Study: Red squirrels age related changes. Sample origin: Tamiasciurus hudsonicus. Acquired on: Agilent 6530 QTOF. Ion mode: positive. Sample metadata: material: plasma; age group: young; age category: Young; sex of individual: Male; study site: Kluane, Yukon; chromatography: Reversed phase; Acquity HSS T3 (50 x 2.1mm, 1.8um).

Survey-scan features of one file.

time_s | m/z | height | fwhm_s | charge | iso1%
31 | 110.009 | 2.5e5 | 3 | 1 | 16
31 | 151.035 | 1.1e5 | 3 | 1 | 19
31 | 143.959 | 3.1e4 | 3 | - | -
31 | 184.985 | 2.8e4 | 3 | 1 | 7
31 | 147.113 | 4.9e4 | 3 | 1 | 6
31 | 133.097 | 2.0e4 | 3 | - | -
33 | 702.864 | 7.9e4 | 2 | 1 | 11
33 | 770.851 | 6.7e4 | 2 | 1 | 13
33 | 838.838 | 6.4e4 | 2 | 1 | 16
33 | 634.876 | 5.8e4 | 2 | 1 | 12
33 | 906.825 | 4.3e4 | 2 | 1 | 15
33 | 974.812 | 3.0e4 | 2 | - | -
33 | 804.843 | 1.5e4 | 2 | - | -
33 | 736.857 | 1.4e4 | 2 | - | -
34 | 226.952 | 5.1e5 | 3 | 1 | 3
34 | 90.977 | 1.9e5 | 3 | 1 | 1
34 | 158.964 | 1.5e5 | 3 | 1 | 2
34 | 430.915 | 1.3e5 | 3 | 1 | 7
34 | 362.927 | 1.1e5 | 3 | 1 | 6
34 | 498.902 | 7.6e4 | 3 | 1 | 9
34 | 566.889 | 7.3e4 | 3 | 1 | 9
34 | 242.926 | 3.6e4 | 3 | - | -
34 | 294.939 | 3.2e4 | 3 | - | -
34 | 420.885 | 2.9e4 | 2 | - | -
34 | 352.898 | 2.3e4 | 2 | - | -
34 | 488.872 | 1.9e4 | 3 | - | -
35 | 216.923 | 1.4e5 | 3 | 1 | 2
35 | 410.856 | 1.6e4 | 2 | - | -
36 | 206.894 | 3.3e4 | 3 | - | -
36 | 208.891 | 2.1e4 | 3 | - | -
39 | 61.024 | 2.3e5 | 2 | 1 | 2
39 | 121.051 | 2.4e4 | 4 | - | -
43 | 193.153 | 3.2e4 | 3 | 1 | 11
43 | 249.154 | 2.0e4 | 5 | 1 | 14
43 | 132.985 | 1.5e4 | 3 | - | -
44 | 159.014 | 4.4e4 | 3 | - | -
44 | 137.033 | 4.0e4 | 2 | - | -
44 | 162.111 | 2.7e4 | 7 | 1 | 9
44 | 147.075 | 2.0e4 | 11 | - | -
45 | 215.015 | 4.5e4 | 4 | 1 | 8
45 | 236.996 | 1.5e4 | 4 | 1 | 7
51 | 135.004 | 1.7e4 | 8 | - | -
51 | 286.121 | 1.4e4 | 5 | 1 | 16
53 | 118.086 | 6.6e5 | 7 | 1 | 6
53 | 72.081 | 4.9e5 | 6 | 1 | 5
56 | 204.123 | 2.3e5 | 4 | 1 | 10
56 | 130.050 | 1.4e5 | 5 | 1 | 7
56 | 84.044 | 1.7e4 | 4 | - | -
57 | 130.086 | 5.8e5 | 5 | 1 | 7
57 | 84.081 | 4.5e4 | 5 | 1 | 7
59 | 175.002 | 1.6e4 | 22 | - | -
60 | 150.058 | 5.0e5 | 5 | 1 | 6
60 | 159.024 | 1.1e5 | 13 | 1 | 7
60 | 133.032 | 7.6e4 | 5 | 1 | 7
60 | 104.053 | 4.3e4 | 5 | 1 | 7
60 | 318.119 | 2.3e4 | 12 | 1 | 17
60 | 160.096 | 1.6e4 | 5 | 1 | 11
61 | 169.036 | 2.0e4 | 6 | - | -
62 | 146.118 | 3.9e5 | 6 | 1 | 8
63 | 215.016 | 2.7e4 | 5 | 1 | 9
63 | 291.228 | 1.5e4 | 5 | 1 | 16
66 | 137.046 | 5.2e5 | 11 | 1 | 6
67 | 159.028 | 8.2e4 | 6 | 1 | 7
67 | 295.066 | 5.0e4 | 14 | 1 | 15
67 | 123.055 | 2.6e4 | 7 | 1 | 9
73 | 130.051 | 9.8e4 | 6 | 1 | 7
73 | 152.033 | 2.5e4 | 6 | - | -
74 | 129.053 | 8.0e4 | 14 | - | -
77 | 160.097 | 2.0e4 | 11 | 1 | 11
78 | 153.040 | 8.2e4 | 7 | 1 | 11
80 | 182.081 | 9.0e5 | 6 | 1 | 10
80 | 165.054 | 1.4e5 | 6 | 1 | 10
80 | 136.075 | 6.7e4 | 6 | - | -
80 | 204.063 | 1.9e4 | 7 | 1 | 13
83 | 113.035 | 1.5e4 | 5 | - | -
92 | 154.084 | 2.7e4 | 14 | 1 | 9
92 | 132.102 | 2.7e6 | 15 | 1 | 7
92 | 86.097 | 1.3e6 | 16 | 1 | 6
92 | 291.070 | 4.8e4 | 29 | 1 | 14
99 | 218.139 | 7.3e4 | 6 | 1 | 11
103 | 131.075 | 7.3e4 | 6 | - | -
109 | 231.084 | 1.7e4 | 8 | 1 | 11
110 | 153.065 | 5.3e4 | 12 | - | -
112 | 284.100 | 2.1e4 | 5 | 1 | 13
113 | 137.046 | 5.0e5 | 6 | 1 | 6
113 | 269.089 | 1.9e5 | 6 | 1 | 12
113 | 537.170 | 5.9e4 | 4 | 1 | 24
113 | 559.152 | 6.6e4 | 6 | 1 | 25
115 | 162.059 | 2.4e4 | 9 | 1 | 10
121 | 262.165 | 1.4e4 | 7 | 1 | 14
128 | 169.047 | 1.4e4 | 12 | - | -
134 | 209.092 | 1.3e5 | 8 | 1 | 12
134 | 192.066 | 3.6e4 | 9 | 1 | 16
139 | 141.959 | 2.0e4 | 49 | - | -
140 | 173.078 | 2.1e4 | 11 | 1 | 8
146 | 125.986 | 1.5e4 | 48 | - | -
151 | 125.954 | 1.4e4 | 6 | - | -
154 | 166.052 | 2.1e6 | 6 | 1 | 10
154 | 120.049 | 4.4e5 | 6 | 1 | 9
154 | 188.034 | 2.6e4 | 6 | 1 | 12
154 | 149.026 | 1.8e4 | 7 | 1 | 13
155 | 146.084 | 1.8e4 | 7 | - | -
166 | 141.959 | 2.0e4 | 163 | - | -
171 | 232.155 | 2.0e4 | 9 | 1 | 15
203 | 220.118 | 6.9e4 | 8 | 1 | 10
203 | 242.100 | 3.9e4 | 7 | 1 | 11
217 | 169.047 | 2.7e4 | 7 | - | -
220 | 217.105 | 1.5e4 | 8 | 1 | 10
221 | 205.098 | 2.1e6 | 7 | 1 | 13
221 | 188.071 | 9.2e5 | 7 | - | -
221 | 189.071 | 3.5e5 | 7 | 1 | 11
221 | 409.188 | 6.4e4 | 6 | 1 | 27
221 | 227.080 | 5.1e4 | 8 | 1 | 13
221 | 410.189 | 1.7e4 | 7 | - | -
221 | 159.092 | 1.4e4 | 7 | 1 | 15
231 | 139.073 | 1.8e4 | 5 | 1 | 9
233 | 157.083 | 2.7e4 | 5 | 1 | 10
237 | 220.120 | 2.6e5 | 5 | 1 | 13
246 | 309.059 | 5.5e4 | 6 | 1 | 13
249 | 244.155 | 1.8e4 | 6 | 1 | 16
264 | 196.097 | 1.9e4 | 5 | - | -
267 | 157.083 | 1.4e4 | 5 | 1 | 11
275 | 114.092 | 1.6e5 | 5 | 1 | 10
275 | 136.074 | 1.1e5 | 5 | 1 | 7
275 | 227.176 | 2.6e4 | 4 | 1 | 16
275 | 249.158 | 2.0e4 | 4 | 1 | 14
280 | 246.170 | 3.5e4 | 5 | 1 | 14
290 | 245.093 | 2.6e4 | 6 | 1 | 15
295 | 202.048 | 7.8e4 | 6 | 1 | 11
296 | 180.066 | 7.6e4 | 6 | 1 | 11
296 | 105.034 | 2.3e4 | 6 | 1 | 9
313 | 280.155 | 3.1e4 | 5 | 1 | 18
316 | 125.986 | 3.0e4 | 161 | - | -
321 | 263.119 | 2.2e4 | 4 | 1 | 19
328 | 121.051 | 8.5e5 | 6 | 1 | 7
328 | 139.061 | 8.1e5 | 6 | 1 | 7
346 | 194.083 | 2.2e5 | 5 | 1 | 11
346 | 216.065 | 1.7e5 | 5 | 1 | 11
346 | 76.041 | 6.1e4 | 5 | 1 | 3
346 | 409.139 | 1.9e4 | 4 | 1 | 23
390 | 160.133 | 1.9e4 | 5 | 1 | 9
396 | 251.103 | 2.6e4 | 5 | 1 | 16
407 | 197.115 | 5.6e4 | 5 | 1 | 12
422 | 238.099 | 5.9e4 | 5 | 1 | 15
440 | 174.113 | 1.7e4 | 5 | 1 | 12
441 | 196.095 | 1.9e4 | 5 | 1 | 12
474 | 227.089 | 1.7e4 | 4 | 1 | 11
516 | 176.071 | 1.8e4 | 5 | 1 | 19
520 | 311.129 | 1.6e5 | 5 | 1 | 21
520 | 329.140 | 3.5e5 | 5 | 1 | 20
520 | 715.274 | 1.8e5 | 4 | 1 | 41
520 | 283.134 | 1.7e5 | 5 | 1 | 19
520 | 369.132 | 1.3e5 | 5 | 1 | 19
520 | 285.149 | 1.1e5 | 5 | 1 | 19
520 | 364.176 | 6.7e4 | 6 | 1 | 21
520 | 267.139 | 6.3e4 | 5 | 1 | 21
520 | 343.155 | 3.0e4 | 5 | 1 | 23
520 | 239.144 | 2.4e4 | 5 | 1 | 22
520 | 712.264 | 1.9e4 | 4 | 2 | 82
520 | 182.565 | 1.9e4 | 7 | 2 | 30
520 | 539.193 | 1.5e4 | 4 | 2 | 59
521 | 366.127 | 1.5e4 | 5 | 2 | 44
545 | 331.155 | 3.3e4 | 5 | 1 | 21
545 | 303.159 | 2.3e4 | 5 | 1 | 21
614 | 185.115 | 4.9e4 | 5 | 1 | 11
614 | 163.133 | 1.4e4 | 5 | 1 | 12
621 | 250.148 | 1.4e4 | 6 | 1 | 15
624 | 229.141 | 1.9e4 | 5 | 1 | 11
632 | 229.142 | 1.4e4 | 5 | 1 | 13
645 | 250.148 | 1.7e4 | 5 | - | -
658 | 211.095 | 4.2e4 | 5 | 1 | 10
658 | 171.102 | 1.7e4 | 5 | 1 | 12
669 | 223.095 | 2.8e4 | 7 | - | -
679 | 217.048 | 1.9e4 | 5 | - | -
772 | 215.105 | 1.6e4 | 5 | 1 | 15
791 | 225.111 | 1.8e4 | 5 | - | -
804 | 399.164 | 1.5e4 | 5 | 1 | 21
843 | 363.218 | 8.8e4 | 5 | 1 | 23
843 | 385.199 | 3.7e4 | 6 | 1 | 26
889 | 213.147 | 2.5e4 | 7 | - | -
891 | 192.139 | 5.7e4 | 5 | 1 | 13
891 | 214.124 | 1.7e4 | 4 | 1 | 16
910 | 245.079 | 1.5e4 | 5 | 1 | 16
913 | 253.142 | 3.2e5 | 5 | 1 | 12
913 | 213.149 | 1.3e5 | 5 | 1 | 13
913 | 155.571 | 3.6e4 | 6 | 2 | 16
913 | 231.160 | 2.3e4 | 5 | 1 | 16
913 | 315.112 | 1.9e4 | 6 | - | -
913 | 248.186 | 1.5e4 | 5 | 1 | 16
913 | 135.057 | 1.4e4 | 6 | - | -
914 | 254.145 | 3.9e4 | 6 | 1 | 14
921 | 362.255 | 4.2e4 | 6 | 1 | 20
926 | 158.154 | 2.7e4 | 5 | 1 | 14
943 | 179.107 | 5.6e4 | 6 | 1 | 13
956 | 277.142 | 1.6e4 | 5 | 1 | 15
960 | 266.173 | 2.3e4 | 5 | 1 | 16
960 | 244.191 | 1.9e4 | 6 | 1 | 17
978 | 282.205 | 2.8e4 | 6 | 1 | 17
979 | 228.196 | 3.1e4 | 6 | 1 | 16
979 | 250.178 | 1.7e4 | 6 | 1 | 17
